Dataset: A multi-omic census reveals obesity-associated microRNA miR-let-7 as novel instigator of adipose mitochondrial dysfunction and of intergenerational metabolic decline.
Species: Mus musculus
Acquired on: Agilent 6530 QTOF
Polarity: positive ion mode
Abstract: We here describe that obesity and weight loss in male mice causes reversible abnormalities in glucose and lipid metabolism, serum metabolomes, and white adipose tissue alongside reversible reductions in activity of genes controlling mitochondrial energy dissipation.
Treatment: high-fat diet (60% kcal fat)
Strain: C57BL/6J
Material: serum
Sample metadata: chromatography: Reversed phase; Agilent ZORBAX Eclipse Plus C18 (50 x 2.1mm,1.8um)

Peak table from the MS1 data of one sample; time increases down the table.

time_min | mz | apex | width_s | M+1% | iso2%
5.20 | 581.147 | 2.6e3 | 3 | - | -
5.20 | 536.762 | 2.8e3 | 2 | 23 | -
5.20 | 581.142 | 2.6e3 | 3 | 43 | -
5.21 | 124.999 | 1.5e3 | 6 | - | -
5.21 | 587.163 | 2.6e3 | 3 | - | -
5.23 | 121.139 | 9.7e2 | 3 | - | -
5.24 | 625.173 | 2.0e3 | 2 | 37 | -
5.24 | 305.106 | 1.0e3 | 1 | - | -
5.25 | 631.189 | 4.0e3 | 2 | 30 | -
5.25 | 313.091 | 9.6e2 | 1 | - | -
5.26 | 158.002 | 8.0e2 | 9 | - | -
5.26 | 248.170 | 7.3e2 | 1 | - | -
5.26 | 182.983 | 7.7e2 | 3 | - | -
5.27 | 114.065 | 7.4e2 | 5 | - | -
5.28 | 669.202 | 7.1e2 | 2 | - | -
5.28 | 675.217 | 2.0e3 | 3 | - | -
5.28 | 151.097 | 1.7e3 | 2 | - | -
5.28 | 544.258 | 7.1e2 | 2 | - | -
5.29 | 1000.252 | 3.0e3 | 2 | 61 | -
5.29 | 1000.004 | 2.7e3 | 2 | 84 | -
5.29 | 999.753 | 1.3e3 | 2 | - | -
5.29 | 245.116 | 8.6e2 | 2 | - | -
5.29 | 1013.986 | 7.4e2 | 2 | - | -
5.30 | 1005.747 | 1.0e3 | 3 | - | -
5.30 | 1013.723 | 7.3e2 | 2 | - | -
5.31 | 719.240 | 1.0e3 | 2 | - | -
5.31 | 114.067 | 8.3e2 | 5 | - | -
5.32 | 182.980 | 6.9e2 | 2 | - | -
5.34 | 741.287 | 2.0e3 | 2 | - | -
5.34 | 158.005 | 9.4e2 | 4 | - | -
5.35 | 705.329 | 1.3e3 | 3 | - | -
5.36 | 382.696 | 2.2e3 | 2 | 37 | -
5.36 | 385.172 | 1.5e3 | 3 | - | -
5.37 | 246.243 | 2.4e3 | 2 | 14 | -
5.37 | 183.101 | 2.3e3 | 2 | - | -
5.37 | 205.084 | 1.3e3 | 2 | - | -
5.37 | 165.089 | 7.0e2 | 1 | - | -
5.38 | 404.710 | 2.1e3 | 2 | 42 | -
5.38 | 813.360 | 1.5e3 | 2 | 36 | -
5.38 | 808.407 | 1.9e3 | 2 | 42 | -
5.38 | 407.187 | 1.5e3 | 2 | - | -
5.38 | 418.183 | 6.8e2 | 4 | - | -
5.39 | 346.128 | 1.2e3 | 2 | - | -
5.39 | 116.071 | 1.1e3 | 3 | - | -
5.39 | 146.979 | 1.0e3 | 3 | - | -
5.39 | 125.988 | 9.6e2 | 3 | - | -
5.39 | 550.213 | 8.5e2 | 2 | - | -
5.40 | 426.724 | 8.7e2 | 3 | 68 | -
5.41 | 252.156 | 2.7e3 | 2 | - | -
5.41 | 212.165 | 1.5e3 | 1 | - | -
5.42 | 230.175 | 2.0e3 | 2 | - | -
5.42 | 158.002 | 1.3e3 | 19 | - | -
5.42 | 528.230 | 6.7e2 | 6 | - | -
5.44 | 77.039 | 1.6e3 | 2 | - | -
5.44 | 165.091 | 3.0e3 | 2 | - | -
5.44 | 133.085 | 1.6e3 | 2 | - | -
5.44 | 266.087 | 1.1e3 | 2 | - | -
5.44 | 267.081 | 7.2e2 | 1 | - | -
5.45 | 125.984 | 9.7e2 | 10 | - | -
5.45 | 121.169 | 7.4e2 | 8 | - | -
5.46 | 274.184 | 8.9e2 | 3 | - | -
5.47 | 464.287 | 7.5e2 | 2 | - | -
5.47 | 122.054 | 2.2e3 | 17 | - | -
5.47 | 253.044 | 1.3e3 | 2 | - | -
5.47 | 358.125 | 1.0e3 | 2 | - | -
5.47 | 417.131 | 8.7e2 | 2 | - | -
5.48 | 538.278 | 8.5e2 | 3 | - | -
5.48 | 304.026 | 2.1e3 | 2 | - | -
5.48 | 533.326 | 1.3e3 | 2 | - | -
5.49 | 439.167 | 9.3e2 | 3 | - | -
5.49 | 165.091 | 2.6e3 | 6 | - | -
5.49 | 133.086 | 1.3e3 | 7 | - | -
5.49 | 289.316 | 1.1e3 | 2 | - | -
5.50 | 77.039 | 2.0e3 | 6 | - | -
5.50 | 121.170 | 8.1e2 | 2 | - | -
5.50 | 130.048 | 7.8e2 | 2 | - | -
5.50 | 439.174 | 6.8e2 | 3 | - | -
5.51 | 272.256 | 1.9e3 | 1 | - | -
5.51 | 202.143 | 2.0e3 | 2 | - | -
5.52 | 241.107 | 2.2e3 | 2 | - | -
5.52 | 314.213 | 1.3e3 | 2 | - | -
5.54 | 207.065 | 1.7e3 | 2 | - | -
5.55 | 200.237 | 1.8e3 | 2 | - | -
5.55 | 329.099 | 1.7e3 | 3 | - | -
5.56 | 285.136 | 2.0e3 | 2 | - | -
5.57 | 323.087 | 1.2e3 | 2 | - | -
5.57 | 439.174 | 7.2e2 | 2 | - | -
5.57 | 89.060 | 9.3e2 | 5 | - | -
5.58 | 943.990 | 7.1e2 | 12 | - | -
5.59 | 373.123 | 2.3e3 | 2 | - | -
5.59 | 277.140 | 9.6e2 | 7 | - | -
5.59 | 374.114 | 7.7e2 | 2 | - | -
5.59 | 182.984 | 1.2e3 | 18 | - | -
5.60 | 121.169 | 8.1e2 | 4 | - | -
5.60 | 419.313 | 7.3e2 | 2 | - | -
5.61 | 529.242 | 2.1e3 | 2 | - | -
5.61 | 491.286 | 1.4e3 | 3 | - | -
5.62 | 557.296 | 2.8e3 | 2 | 38 | -
5.62 | 411.140 | 8.7e2 | 2 | - | -
5.62 | 573.264 | 7.6e2 | 2 | - | -
5.62 | 97.967 | 7.4e2 | 19 | - | -
5.63 | 434.238 | 3.8e3 | 2 | 30 | -
5.63 | 439.190 | 1.8e3 | 2 | 33 | -
5.63 | 640.390 | 1.5e3 | 2 | - | -
5.63 | 315.176 | 1.2e3 | 3 | - | -
5.63 | 601.318 | 1.1e3 | 2 | 51 | -
5.64 | 478.264 | 2.0e3 | 2 | 30 | -
5.64 | 367.175 | 1.6e3 | 5 | - | -
5.64 | 483.208 | 1.1e3 | 5 | - | -
5.64 | 227.180 | 9.5e2 | 2 | - | -
5.65 | 235.096 | 2.1e3 | 2 | - | -
5.65 | 285.133 | 1.2e3 | 3 | - | -
5.65 | 522.288 | 1.1e3 | 2 | - | -
5.65 | 217.093 | 9.9e2 | 2 | - | -
5.66 | 125.987 | 1.3e3 | 14 | - | -
5.66 | 527.228 | 1.1e3 | 11 | - | -
5.66 | 101.074 | 9.3e2 | 3 | - | -
5.66 | 407.174 | 8.8e2 | 2 | - | -
5.67 | 191.104 | 2.9e3 | 2 | - | -
5.67 | 169.122 | 2.2e3 | 2 | - | -
5.67 | 121.138 | 1.6e3 | 8 | - | -
5.67 | 109.101 | 8.8e2 | 4 | - | -
5.67 | 571.255 | 6.8e2 | 5 | - | -
5.67 | 130.050 | 1.3e3 | 3 | - | -
5.67 | 106.084 | 6.7e2 | 4 | - | -
5.68 | 151.112 | 9.5e2 | 6 | - | -
5.68 | 277.142 | 8.4e2 | 6 | - | -
5.68 | 205.088 | 7.0e2 | 3 | - | -
5.69 | 149.022 | 1.5e3 | 2 | - | -
5.69 | 483.194 | 8.1e2 | 5 | - | -
5.70 | 395.156 | 6.9e2 | 5 | - | -
5.70 | 182.984 | 1.7e3 | 27 | - | -
5.70 | 337.170 | 9.2e2 | 3 | - | -
5.71 | 373.273 | 1.3e3 | 2 | - | -
5.71 | 455.223 | 9.5e2 | 2 | - | -
5.71 | 439.180 | 6.9e2 | 3 | - | -
5.72 | 230.249 | 3.4e3 | 2 | - | -
5.73 | 223.991 | 7.1e2 | 5 | - | -
5.73 | 237.047 | 1.1e3 | 2 | - | -
5.73 | 224.129 | 7.9e2 | 3 | - | -
5.74 | 290.269 | 3.9e3 | 2 | - | -
5.74 | 97.970 | 7.0e2 | 5 | - | -
5.75 | 332.203 | 1.2e3 | 3 | - | -
5.75 | 235.095 | 9.1e2 | 3 | - | -
5.75 | 121.171 | 8.3e2 | 3 | - | -
5.75 | 89.507 | 1.8e3 | 12 | - | -
5.75 | 571.250 | 7.4e2 | 6 | - | -
5.76 | 388.197 | 8.5e2 | 2 | - | -
5.78 | 432.222 | 8.3e2 | 2 | - | -
5.79 | 342.168 | 9.8e2 | 4 | - | -
5.80 | 141.958 | 2.7e3 | 41 | - | -
5.84 | 223.168 | 1.0e3 | 2 | - | -
5.84 | 81.520 | 7.0e2 | 1 | - | -
5.84 | 136.049 | 1.1e3 | 9 | - | -
5.85 | 272.259 | 2.2e3 | 1 | - | -
5.85 | 276.161 | 2.0e3 | 2 | - | -
5.86 | 214.252 | 2.8e3 | 2 | - | -
5.86 | 125.985 | 1.3e3 | 15 | - | -
5.86 | 381.186 | 9.2e2 | 5 | - | -
5.86 | 223.987 | 8.1e2 | 6 | - | -
5.86 | 227.128 | 7.7e2 | 3 | - | -
5.87 | 223.990 | 8.4e2 | 8 | - | -
5.88 | 320.190 | 1.1e3 | 3 | - | -
5.88 | 121.171 | 8.8e2 | 4 | - | -
5.89 | 230.249 | 3.5e3 | 2 | - | -
5.89 | 299.113 | 7.3e2 | 2 | - | -
5.89 | 381.243 | 2.0e3 | 4 | - | -
5.91 | 140.068 | 2.2e3 | 41 | - | -
5.91 | 515.147 | 1.0e3 | 2 | - | -
5.92 | 614.182 | 1.2e3 | 3 | - | -
5.92 | 471.181 | 9.1e2 | 3 | - | -
5.92 | 684.163 | 1.8e3 | 3 | 41 | -
5.95 | 130.159 | 6.7e2 | 7 | - | -
5.95 | 199.168 | 1.3e3 | 2 | - | -
5.95 | 451.195 | 1.0e3 | 7 | - | -
5.96 | 420.319 | 9.9e2 | 8 | - | -
5.96 | 223.991 | 8.5e2 | 2 | - | -
5.96 | 276.160 | 1.6e3 | 2 | - | -
5.96 | 98.984 | 1.2e3 | 4 | - | -
5.97 | 274.191 | 1.4e3 | 2 | - | -
5.97 | 274.142 | 2.8e3 | 3 | - | -
5.98 | 524.370 | 1.4e3 | 12 | 43 | -
5.98 | 515.204 | 1.4e3 | 4 | - | -
5.98 | 121.169 | 1.0e3 | 5 | - | -
5.98 | 213.145 | 1.3e3 | 3 | - | -
5.98 | 537.187 | 8.7e2 | 3 | - | -
5.98 | 299.185 | 8.5e2 | 2 | - | -
5.99 | 339.180 | 1.7e3 | 2 | - | -
5.99 | 90.507 | 1.0e3 | 3 | - | -
5.99 | 575.144 | 9.9e2 | 4 | - | -
5.99 | 256.297 | 9.1e2 | 3 | - | -
6.00 | 302.140 | 2.1e3 | 3 | - | -
6.00 | 420.314 | 8.7e2 | 3 | - | -
6.00 | 100.153 | 7.7e2 | 3 | - | -
6.01 | 149.022 | 9.8e2 | 3 | - | -
6.01 | 227.126 | 7.4e2 | 5 | - | -
6.01 | 395.203 | 7.0e2 | 3 | - | -
6.01 | 223.097 | 1.4e3 | 2 | - | -
6.01 | 404.224 | 7.6e2 | 2 | - | -
6.02 | 360.199 | 1.3e3 | 3 | - | -
